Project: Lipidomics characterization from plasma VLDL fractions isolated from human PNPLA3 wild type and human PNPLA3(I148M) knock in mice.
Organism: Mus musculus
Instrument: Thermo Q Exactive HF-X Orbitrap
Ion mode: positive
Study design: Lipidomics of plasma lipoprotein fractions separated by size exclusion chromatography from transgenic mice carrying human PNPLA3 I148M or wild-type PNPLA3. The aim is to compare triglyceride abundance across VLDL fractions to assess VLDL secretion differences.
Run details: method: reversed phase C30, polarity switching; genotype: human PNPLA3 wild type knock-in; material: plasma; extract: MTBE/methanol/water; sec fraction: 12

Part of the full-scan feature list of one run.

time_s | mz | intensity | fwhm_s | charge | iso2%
958 | 414.270 | 1.3e5 | 88 | - | -
958 | 278.160 | 1.1e5 | 33 | - | -
958 | 1072.944 | 1.1e5 | 33 | - | -
958 | 335.219 | 1.1e5 | 81 | - | -
959 | 570.548 | 2.9e5 | 5 | - | -
959 | 747.524 | 1.4e5 | 15 | - | -
959 | 667.663 | 1.3e5 | 14 | - | -
959 | 626.514 | 1.2e5 | 4 | - | -
959 | 987.894 | 1.2e5 | 33 | - | -
959 | 510.402 | 1.0e5 | 7 | - | -
960 | 549.536 | 3.2e5 | 217 | - | -
960 | 770.689 | 1.4e5 | 9 | - | -
960 | 1008.868 | 1.2e5 | 14 | - | -
960 | 351.214 | 1.0e5 | 7 | - | -
962 | 227.212 | 1.1e5 | 31 | - | -
964 | 311.145 | 1.0e5 | 17 | - | -
965 | 550.539 | 1.5e5 | 126 | - | -
965 | 321.204 | 1.2e5 | 12 | - | -
965 | 488.504 | 1.1e5 | 19 | - | -
966 | 266.223 | 1.3e5 | 4 | - | -
967 | 578.660 | 1.4e5 | 7 | - | -
967 | 228.117 | 1.2e5 | 33 | - | -
967 | 405.125 | 1.0e5 | 5 | - | -
967 | 275.146 | 1.0e5 | 18 | - | -
967 | 240.190 | 1.0e5 | 4 | - | -
967 | 256.087 | 1.4e5 | 29 | - | -
967 | 295.213 | 1.2e5 | 11 | - | -
967 | 235.191 | 1.1e5 | 102 | - | -
967 | 381.150 | 1.1e5 | 32 | - | -
967 | 667.663 | 9.5e4 | 9 | - | -
968 | 282.118 | 1.4e5 | 8 | - | -
969 | 356.909 | 1.6e5 | 175 | - | -
969 | 302.305 | 1.1e5 | 36 | - | -
970 | 341.230 | 1.2e5 | 5 | - | -
970 | 373.183 | 1.2e5 | 23 | - | -
970 | 295.151 | 1.1e5 | 14 | - | -
971 | 535.502 | 1.7e5 | 152 | - | -
971 | 859.253 | 1.7e5 | 5 | 1 | -
972 | 605.598 | 1.1e5 | 7 | - | -
973 | 747.567 | 1.0e5 | 6 | - | -
975 | 233.154 | 1.3e5 | 108 | - | -
975 | 282.118 | 1.2e5 | 6 | - | -
977 | 437.193 | 1.1e5 | 30 | - | -
977 | 302.234 | 1.0e5 | 14 | - | -
978 | 541.451 | 1.2e5 | 26 | - | -
978 | 494.477 | 1.2e5 | 14 | - | -
978 | 212.176 | 1.1e5 | 32 | - | -
978 | 413.324 | 1.1e5 | 39 | - | -
978 | 476.307 | 1.0e5 | 33 | - | -
978 | 281.234 | 1.0e5 | 4 | - | -
978 | 251.126 | 9.5e4 | 4 | - | -
979 | 295.213 | 1.3e5 | 53 | - | -
979 | 309.167 | 1.2e5 | 12 | - | -
979 | 365.192 | 1.1e5 | 12 | - | -
979 | 754.618 | 1.1e5 | 9 | - | -
980 | 249.146 | 1.2e5 | 19 | - | -
980 | 430.364 | 1.1e5 | 10 | - | -
980 | 335.255 | 1.0e5 | 5 | - | -
981 | 246.120 | 1.2e5 | 30 | - | -
982 | 253.177 | 9.5e4 | 5 | - | -
983 | 261.196 | 1.0e5 | 5 | - | -
984 | 294.228 | 1.2e5 | 9 | - | -
984 | 224.784 | 1.1e5 | 24 | - | -
984 | 261.242 | 1.0e5 | 7 | - | -
984 | 341.230 | 1.1e5 | 20 | - | -
984 | 210.085 | 1.1e5 | 12 | - | -
985 | 712.610 | 3.0e5 | 10 | 1 | -
985 | 228.146 | 1.2e5 | 14 | - | -
985 | 238.166 | 1.1e5 | 12 | - | -
985 | 271.176 | 1.1e5 | 27 | - | -
986 | 717.564 | 2.3e5 | 11 | - | -
986 | 356.909 | 1.2e5 | 11 | - | -
986 | 243.019 | 1.2e5 | 8 | - | -
986 | 281.234 | 1.1e5 | 5 | - | -
986 | 272.970 | 1.0e5 | 21 | - | -
986 | 337.160 | 1.0e5 | 22 | - | -
986 | 224.159 | 9.8e4 | 11 | - | -
986 | 275.147 | 9.7e4 | 5 | - | -
988 | 364.305 | 1.2e5 | 57 | - | -
988 | 204.134 | 1.1e5 | 9 | - | -
989 | 507.475 | 1.7e5 | 13 | - | -
989 | 452.358 | 1.5e5 | 197 | - | -
989 | 270.156 | 1.5e5 | 75 | - | -
989 | 333.240 | 1.4e5 | 35 | - | -
989 | 409.198 | 1.1e5 | 19 | - | -
989 | 738.624 | 1.0e5 | 7 | - | -
990 | 506.473 | 2.9e5 | 16 | - | -
990 | 588.556 | 2.8e5 | 13 | 1 | -
990 | 593.512 | 1.3e5 | 10 | - | -
990 | 430.364 | 1.1e5 | 5 | - | -
990 | 211.144 | 1.1e5 | 33 | - | -
990 | 578.570 | 1.0e5 | 4 | - | -
990 | 254.169 | 1.0e5 | 11 | - | -
990 | 286.238 | 1.0e5 | 4 | - | -
991 | 606.510 | 1.5e5 | 4 | - | -
991 | 369.351 | 1.5e5 | 14 | - | -
991 | 496.385 | 1.2e5 | 23 | - | -
991 | 335.255 | 1.2e5 | 9 | - | -
991 | 667.663 | 1.1e5 | 17 | - | -
991 | 329.157 | 9.8e4 | 6 | - | -
992 | 228.117 | 1.1e5 | 26 | - | -
993 | 506.513 | 1.8e5 | 147 | - | -
993 | 723.515 | 1.3e5 | 52 | - | -
993 | 321.240 | 1.2e5 | 14 | - | -
993 | 340.332 | 1.2e5 | 42 | - | -
993 | 251.125 | 1.2e5 | 37 | - | -
994 | 255.145 | 1.6e5 | 217 | - | -
994 | 241.070 | 1.4e5 | 148 | - | -
994 | 407.335 | 1.3e5 | 6 | - | -
994 | 277.202 | 1.2e5 | 13 | - | -
994 | 210.098 | 1.1e5 | 26 | - | -
994 | 266.138 | 1.0e5 | 6 | - | -
994 | 256.191 | 9.9e4 | 31 | - | -
994 | 390.298 | 9.8e4 | 31 | - | -
995 | 513.420 | 1.5e5 | 253 | - | -
995 | 353.230 | 1.1e5 | 11 | - | -
995 | 294.228 | 1.1e5 | 7 | - | -
995 | 246.120 | 9.6e4 | 4 | - | -
996 | 295.224 | 1.7e5 | 217 | - | -
996 | 679.635 | 1.5e5 | 83 | - | -
996 | 305.157 | 1.2e5 | 13 | - | -
996 | 760.580 | 1.1e5 | 40 | - | -
996 | 360.324 | 1.1e5 | 8 | - | -
997 | 505.509 | 4.0e5 | 194 | - | -
997 | 610.520 | 1.4e5 | 11 | - | -
997 | 343.246 | 1.1e5 | 34 | - | -
997 | 224.784 | 1.0e5 | 6 | - | -
997 | 381.150 | 9.7e4 | 19 | - | -
999 | 648.572 | 3.4e5 | 10 | 1 | -
999 | 219.086 | 1.4e5 | 107 | - | -
999 | 263.187 | 1.2e5 | 10 | - | -
999 | 585.477 | 1.2e5 | 9 | - | -
999 | 541.451 | 1.2e5 | 29 | - | -
1000 | 381.340 | 1.3e5 | 41 | - | -
1000 | 247.105 | 9.8e4 | 9 | - | -
1001 | 291.254 | 1.3e5 | 46 | - | -
1001 | 302.305 | 1.1e5 | 11 | - | -
1001 | 272.185 | 1.0e5 | 11 | - | -
1001 | 337.160 | 9.9e4 | 13 | - | -
1001 | 302.234 | 9.8e4 | 10 | - | -
1001 | 281.160 | 9.7e4 | 7 | - | -
1002 | 266.148 | 1.5e5 | 142 | - | -
1002 | 409.372 | 1.2e5 | 15 | - | -
1002 | 256.087 | 1.1e5 | 22 | - | -
1002 | 201.123 | 1.1e5 | 17 | - | -
1002 | 217.120 | 1.1e5 | 25 | - | -
1003 | 432.238 | 1.0e5 | 21 | - | -
1003 | 270.156 | 9.8e4 | 11 | - | -
1003 | 337.198 | 9.5e4 | 6 | - | -
1004 | 638.573 | 2.2e5 | 6 | - | -
1004 | 510.403 | 1.3e5 | 16 | - | -
1005 | 790.652 | 2.5e5 | 11 | 1 | -
1005 | 293.209 | 1.5e5 | 39 | - | -
1006 | 748.522 | 1.2e5 | 6 | - | -
1006 | 311.145 | 1.2e5 | 37 | - | -
1006 | 795.611 | 2.3e5 | 11 | 1 | -
1006 | 227.212 | 1.5e5 | 38 | - | -
1006 | 249.146 | 1.3e5 | 10 | - | -
1006 | 282.118 | 1.2e5 | 42 | - | -
1006 | 365.192 | 1.1e5 | 26 | - | -
1006 | 564.536 | 1.0e5 | 9 | - | -
1006 | 204.124 | 1.0e5 | 13 | - | -
1006 | 409.255 | 1.0e5 | 12 | - | -
1007 | 769.595 | 4.4e5 | 12 | 1 | -
1007 | 243.156 | 2.5e5 | 449 | - | -
1007 | 1000.902 | 1.3e5 | 22 | - | -
1008 | 272.970 | 1.2e5 | 19 | - | -
1008 | 263.149 | 1.2e5 | 27 | - | -
1009 | 294.228 | 9.9e4 | 11 | - | -
1010 | 270.156 | 1.2e5 | 7 | - | -
1010 | 356.909 | 1.1e5 | 8 | - | -
1010 | 267.144 | 9.8e4 | 4 | - | -
1011 | 245.172 | 1.8e5 | 202 | - | -
1011 | 216.146 | 1.3e5 | 54 | - | -
1011 | 278.160 | 1.2e5 | 41 | - | -
1011 | 261.242 | 1.1e5 | 6 | - | -
1011 | 301.126 | 1.1e5 | 12 | - | -
1012 | 321.264 | 1.4e5 | 47 | - | -
1012 | 341.157 | 1.3e5 | 18 | - | -
1012 | 353.193 | 1.2e5 | 13 | - | -
1012 | 207.149 | 1.2e5 | 88 | - | -
1012 | 770.690 | 1.1e5 | 14 | - | -
1012 | 313.235 | 1.1e5 | 9 | - | -
1012 | 307.188 | 9.9e4 | 10 | - | -
1013 | 315.123 | 1.4e5 | 102 | - | -
1013 | 263.187 | 1.3e5 | 24 | - | -
1013 | 706.595 | 1.0e5 | 9 | - | -
1014 | 392.288 | 1.3e5 | 41 | - | -
1014 | 224.782 | 1.1e5 | 10 | - | -
1014 | 353.230 | 9.8e4 | 20 | - | -
1014 | 248.187 | 1.1e5 | 32 | - | -
1015 | 373.183 | 1.2e5 | 20 | - | -
1015 | 204.124 | 1.1e5 | 9 | - | -
1015 | 212.176 | 9.8e4 | 6 | - | -
1018 | 286.238 | 9.7e4 | 19 | - | -
1019 | 409.255 | 1.2e5 | 12 | - | -
1019 | 281.160 | 1.2e5 | 13 | - | -
1020 | 265.133 | 1.3e5 | 10 | - | -
1020 | 668.617 | 1.1e5 | 23 | - | -
1020 | 585.477 | 1.0e5 | 7 | - | -
1020 | 235.118 | 9.9e4 | 11 | - | -
1021 | 420.332 | 1.6e5 | 352 | - | -
1021 | 235.191 | 1.3e5 | 54 | - | -
1021 | 335.219 | 1.3e5 | 56 | - | -
1021 | 557.446 | 1.1e5 | 23 | - | -
1021 | 293.172 | 1.5e5 | 151 | - | -
1021 | 409.198 | 1.2e5 | 70 | - | -
1021 | 299.219 | 1.0e5 | 5 | - | -
1021 | 293.197 | 1.0e5 | 23 | - | -
1022 | 277.069 | 1.9e5 | 79 | - | -
1022 | 665.600 | 1.8e5 | 100 | - | -
1022 | 340.332 | 1.5e5 | 29 | - | -
1022 | 242.035 | 1.3e5 | 4 | - | -
1022 | 390.298 | 1.2e5 | 12 | - | -
1022 | 487.361 | 1.1e5 | 9 | - | -
1023 | 271.176 | 1.1e5 | 26 | - | -
1023 | 261.242 | 1.0e5 | 8 | - | -
1023 | 489.478 | 1.0e5 | 11 | - | -
1023 | 294.228 | 9.5e4 | 10 | - | -
1023 | 275.277 | 9.5e4 | 6 | - | -
1024 | 229.105 | 1.4e5 | 107 | - | -
1025 | 744.673 | 1.4e5 | 69 | - | -
1025 | 341.230 | 1.2e5 | 30 | - | -
1026 | 335.255 | 1.3e5 | 14 | - | -
1027 | 277.202 | 1.5e5 | 56 | - | -
1028 | 323.219 | 1.5e5 | 170 | - | -
1028 | 243.019 | 1.4e5 | 6 | - | -
1028 | 743.681 | 1.2e5 | 11 | - | -
1028 | 364.306 | 1.3e5 | 20 | - | -
1028 | 623.501 | 1.1e5 | 6 | - | -
1029 | 552.478 | 4.6e5 | 12 | 1 | -
1029 | 729.689 | 2.7e5 | 7 | 1 | -
1029 | 268.140 | 2.1e5 | 329 | - | -
1029 | 754.695 | 1.8e5 | 5 | - | -
1029 | 214.180 | 1.5e5 | 99 | - | -
1029 | 727.682 | 1.3e5 | 4 | - | -
1029 | 211.144 | 1.2e5 | 18 | - | -
1029 | 742.683 | 1.2e5 | 5 | - | -
1029 | 242.035 | 1.2e5 | 4 | - | -
1029 | 223.070 | 1.2e5 | 16 | - | -
1029 | 224.784 | 1.2e5 | 9 | - | -
1029 | 726.612 | 1.1e5 | 28 | - | -
1029 | 550.539 | 1.0e5 | 14 | - | -
1030 | 558.488 | 4.1e5 | 11 | 1 | -
1030 | 961.832 | 4.0e5 | 6 | 1 | -
1030 | 577.568 | 2.9e5 | 114 | - | -
1030 | 919.881 | 1.7e5 | 4 | - | -
1031 | 563.444 | 4.5e5 | 10 | 1 | -
1031 | 381.340 | 1.5e5 | 14 | - | -
1031 | 429.319 | 1.5e5 | 83 | - | -
1031 | 272.970 | 1.3e5 | 29 | - | -
1031 | 497.425 | 1.3e5 | 41 | - | -
1031 | 217.120 | 1.2e5 | 12 | - | -
1031 | 272.186 | 1.2e5 | 9 | - | -
1031 | 228.117 | 1.1e5 | 19 | - | -
1031 | 499.404 | 1.1e5 | 6 | - | -
1032 | 343.246 | 1.1e5 | 27 | - | -
1032 | 660.610 | 1.1e5 | 8 | - | -
1032 | 564.536 | 1.1e5 | 20 | - | -
1032 | 281.234 | 1.1e5 | 13 | - | -
1033 | 279.157 | 1.2e5 | 18 | - | -
1033 | 264.181 | 1.0e5 | 13 | - | -
1034 | 323.183 | 1.8e5 | 132 | - | -
1034 | 203.150 | 1.3e5 | 16 | - | -
1034 | 506.473 | 1.2e5 | 10 | - | -
1034 | 261.196 | 1.1e5 | 7 | - | -
1034 | 353.193 | 1.1e5 | 9 | - | -
1034 | 256.087 | 9.9e4 | 27 | - | -
1035 | 549.485 | 2.0e5 | 13 | - | -
1035 | 740.579 | 1.4e5 | 24 | - | -
1035 | 240.153 | 1.3e5 | 135 | - | -
1035 | 541.451 | 1.1e5 | 14 | - | -
1035 | 218.108 | 1.1e5 | 8 | - | -
1035 | 337.161 | 1.0e5 | 12 | - | -
1036 | 787.667 | 3.2e5 | 12 | 1 | -
1036 | 266.148 | 1.4e5 | 17 | - | -
1036 | 331.209 | 1.4e5 | 11 | - | -
1036 | 476.307 | 1.3e5 | 35 | - | -
1036 | 747.524 | 1.3e5 | 9 | - | -
1036 | 437.193 | 1.3e5 | 29 | - | -
1036 | 321.264 | 1.3e5 | 42 | - | -
1036 | 430.364 | 1.2e5 | 25 | - | -
1036 | 281.159 | 1.2e5 | 23 | - | -
1036 | 770.690 | 1.1e5 | 10 | - | -
1037 | 251.125 | 1.1e5 | 24 | - | -
1037 | 265.177 | 1.1e5 | 8 | - | -
1037 | 668.618 | 1.0e5 | 4 | - | -
1038 | 339.214 | 1.5e5 | 210 | - | -
1039 | 679.635 | 1.5e5 | 85 | - | -
1039 | 209.165 | 1.4e5 | 179 | - | -
1039 | 432.238 | 1.3e5 | 9 | - | -
1039 | 233.154 | 1.1e5 | 40 | - | -
1043 | 633.630 | 1.2e5 | 26 | - | -
1043 | 456.420 | 1.9e5 | 11 | - | -
1043 | 222.135 | 1.5e5 | 133 | - | -
1043 | 222.171 | 1.1e5 | 7 | - | -
1043 | 212.176 | 1.1e5 | 16 | - | -
1044 | 271.188 | 1.1e5 | 8 | - | -
1045 | 214.050 | 1.9e5 | 352 | - | -
1045 | 409.372 | 1.1e5 | 12 | - | -
1045 | 292.014 | 1.0e5 | 8 | - | -
1045 | 261.242 | 1.0e5 | 12 | - | -
1045 | 354.285 | 9.8e4 | 14 | - | -
1046 | 341.112 | 1.1e5 | 17 | - | -
1046 | 299.219 | 1.0e5 | 14 | - | -
1046 | 321.240 | 9.8e4 | 7 | - | -
1046 | 302.234 | 9.7e4 | 15 | - | -
1047 | 503.494 | 1.4e5 | 88 | - | -
1047 | 258.156 | 1.4e5 | 69 | - | -
1047 | 282.118 | 1.3e5 | 26 | - | -
1047 | 744.674 | 1.3e5 | 15 | - | -
1047 | 557.446 | 1.2e5 | 12 | - | -
1047 | 335.978 | 1.1e5 | 8 | - | -
1047 | 619.596 | 1.1e5 | 9 | - | -
1047 | 589.603 | 1.1e5 | 5 | - | -
1047 | 279.144 | 1.0e5 | 9 | - | -
1048 | 227.187 | 2.9e5 | 601 | - | -
1048 | 717.614 | 1.6e5 | 142 | - | -
1048 | 392.288 | 1.2e5 | 22 | - | -
1048 | 293.209 | 1.2e5 | 13 | - | -
1048 | 279.157 | 1.2e5 | 16 | - | -
1048 | 703.540 | 1.1e5 | 30 | - | -
1048 | 337.198 | 1.1e5 | 13 | - | -
1049 | 263.149 | 1.1e5 | 9 | - | -
1049 | 364.306 | 1.0e5 | 5 | - | -
1050 | 413.324 | 1.3e5 | 10 | - | -
1050 | 311.145 | 1.2e5 | 26 | - | -
1050 | 278.160 | 1.2e5 | 21 | - | -
1050 | 329.157 | 1.1e5 | 8 | - | -
1051 | 229.105 | 1.4e5 | 46 | - | -
1051 | 216.146 | 1.3e5 | 13 | - | -
1051 | 541.451 | 1.2e5 | 20 | - | -
1051 | 593.598 | 4.5e5 | 7 | 1 | -
1051 | 615.581 | 4.3e5 | 7 | 1 | -
1051 | 1071.939 | 1.0e5 | 6 | - | -
1052 | 241.202 | 3.2e5 | 751 | - | -
1052 | 207.149 | 1.5e5 | 30 | - | -
1052 | 337.160 | 1.3e5 | 18 | - | -
1052 | 723.514 | 1.2e5 | 10 | - | -
1052 | 790.589 | 1.2e5 | 21 | - | -
1052 | 267.144 | 9.8e4 | 12 | - | -
1054 | 311.208 | 1.3e5 | 8 | - | -
1055 | 797.627 | 2.7e5 | 10 | 1 | -
1055 | 224.784 | 1.3e5 | 47 | - | -
1055 | 564.536 | 1.1e5 | 10 | - | -
1055 | 261.196 | 1.0e5 | 13 | - | -
1056 | 792.671 | 2.4e5 | 12 | 1 | -
1056 | 745.596 | 1.8e5 | 10 | - | -
1056 | 256.087 | 1.6e5 | 22 | - | -
1057 | 740.640 | 2.5e5 | 12 | - | -
1057 | 320.256 | 1.2e5 | 26 | - | -
1057 | 278.269 | 1.1e5 | 8 | - | -
1058 | 281.234 | 1.4e5 | 16 | - | -
1058 | 203.150 | 1.3e5 | 24 | - | -
1059 | 267.193 | 1.3e5 | 79 | - | -
1059 | 366.139 | 1.2e5 | 13 | - | -
1059 | 360.324 | 1.1e5 | 24 | - | -
1059 | 321.204 | 1.1e5 | 12 | - | -
1059 | 210.085 | 1.0e5 | 13 | - | -
1060 | 744.673 | 1.4e5 | 18 | - | -
1060 | 210.099 | 1.1e5 | 18 | - | -
1060 | 235.191 | 1.1e5 | 7 | - | -
1060 | 265.003 | 1.8e5 | 270 | - | -
1060 | 272.186 | 1.4e5 | 31 | - | -
1060 | 233.154 | 1.2e5 | 11 | - | -
1060 | 263.187 | 1.2e5 | 35 | - | -
1060 | 225.196 | 1.1e5 | 10 | - | -
1061 | 637.625 | 1.6e5 | 182 | - | -
1061 | 496.385 | 1.5e5 | 36 | - | -
1061 | 513.420 | 1.4e5 | 46 | - | -
1061 | 248.187 | 1.3e5 | 21 | - | -
1061 | 238.166 | 1.2e5 | 23 | - | -
1061 | 732.547 | 1.2e5 | 18 | - | -
1061 | 506.513 | 1.1e5 | 11 | - | -
1061 | 353.193 | 1.1e5 | 23 | - | -
1061 | 770.690 | 1.1e5 | 16 | - | -
1062 | 919.881 | 2.0e5 | 5 | 1 | -
1062 | 956.877 | 1.8e5 | 7 | - | -
1062 | 378.321 | 1.5e5 | 126 | - | -
1062 | 414.270 | 1.4e5 | 61 | - | -
1063 | 343.246 | 1.4e5 | 48 | - | -
1063 | 271.176 | 1.3e5 | 27 | - | -
1063 | 263.149 | 1.2e5 | 24 | - | -
1063 | 476.307 | 1.2e5 | 14 | - | -
1063 | 293.197 | 1.1e5 | 15 | - | -
1064 | 309.167 | 1.5e5 | 11 | - | -
1064 | 246.120 | 1.4e5 | 70 | - | -
1064 | 281.233 | 1.0e5 | 5 | - | -
1065 | 432.238 | 1.5e5 | 16 | - | -
1065 | 381.340 | 1.5e5 | 41 | - | -
1065 | 251.223 | 1.4e5 | 60 | - | -
1065 | 217.120 | 1.3e5 | 10 | - | -
1065 | 633.630 | 1.2e5 | 22 | - | -
1066 | 228.146 | 1.6e5 | 68 | - | -
1066 | 224.150 | 1.5e5 | 207 | - | -
1066 | 564.536 | 1.3e5 | 21 | - | -
1066 | 335.219 | 1.2e5 | 17 | - | -
1067 | 249.146 | 9.6e4 | 10 | - | -
1067 | 354.285 | 1.2e5 | 11 | - | -
1068 | 676.603 | 3.5e5 | 6 | 1 | -
